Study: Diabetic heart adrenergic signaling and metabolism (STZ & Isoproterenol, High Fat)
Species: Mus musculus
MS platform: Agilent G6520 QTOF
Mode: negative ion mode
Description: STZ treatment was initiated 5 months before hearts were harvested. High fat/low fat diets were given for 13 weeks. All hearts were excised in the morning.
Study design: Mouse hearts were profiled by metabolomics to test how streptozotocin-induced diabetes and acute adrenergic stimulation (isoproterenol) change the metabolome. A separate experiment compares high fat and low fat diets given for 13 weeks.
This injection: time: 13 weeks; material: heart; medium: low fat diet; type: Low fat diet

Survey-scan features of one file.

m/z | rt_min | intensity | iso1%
221.972 | 14.09 | 1.9e3 | -
979.618 | 14.09 | 1.3e3 | -
560.015 | 14.11 | 2.5e3 | -
597.973 | 14.11 | 1.8e3 | 22
538.033 | 14.11 | 1.5e3 | -
593.962 | 14.11 | 1.0e3 | -
544.044 | 14.11 | 7.8e2 | -
257.929 | 14.12 | 3.7e3 | -
591.964 | 14.12 | 2.5e3 | -
554.007 | 14.12 | 2.4e3 | 21
613.943 | 14.12 | 2.1e3 | 27
147.152 | 14.12 | 9.5e2 | -
798.949 | 14.12 | 7.7e2 | -
205.996 | 14.14 | 2.1e3 | -
464.916 | 14.14 | 1.5e3 | -
629.919 | 14.14 | 1.4e3 | -
466.907 | 14.14 | 8.8e2 | -
266.000 | 14.16 | 1.9e3 | -
225.981 | 14.16 | 1.2e3 | -
359.037 | 14.16 | 9.9e2 | -
466.915 | 14.16 | 8.7e2 | -
671.902 | 14.16 | 8.0e2 | -
185.000 | 14.17 | 3.3e3 | -
223.988 | 14.17 | 3.1e3 | -
259.926 | 14.17 | 2.1e3 | -
154.937 | 14.17 | 1.3e3 | -
480.890 | 14.17 | 1.3e3 | -
208.017 | 14.17 | 9.5e2 | -
305.933 | 14.19 | 2.5e3 | -
281.971 | 14.19 | 2.1e3 | -
297.921 | 14.19 | 1.2e3 | -
448.945 | 14.19 | 1.1e3 | -
208.013 | 14.19 | 9.4e2 | -
321.908 | 14.21 | 2.0e3 | -
289.961 | 14.21 | 1.1e3 | -
315.888 | 14.21 | 9.5e2 | -
313.894 | 14.22 | 9.0e2 | -
361.898 | 14.22 | 8.0e2 | -
145.093 | 14.24 | 8.3e2 | -
108.899 | 14.27 | 1.9e3 | -
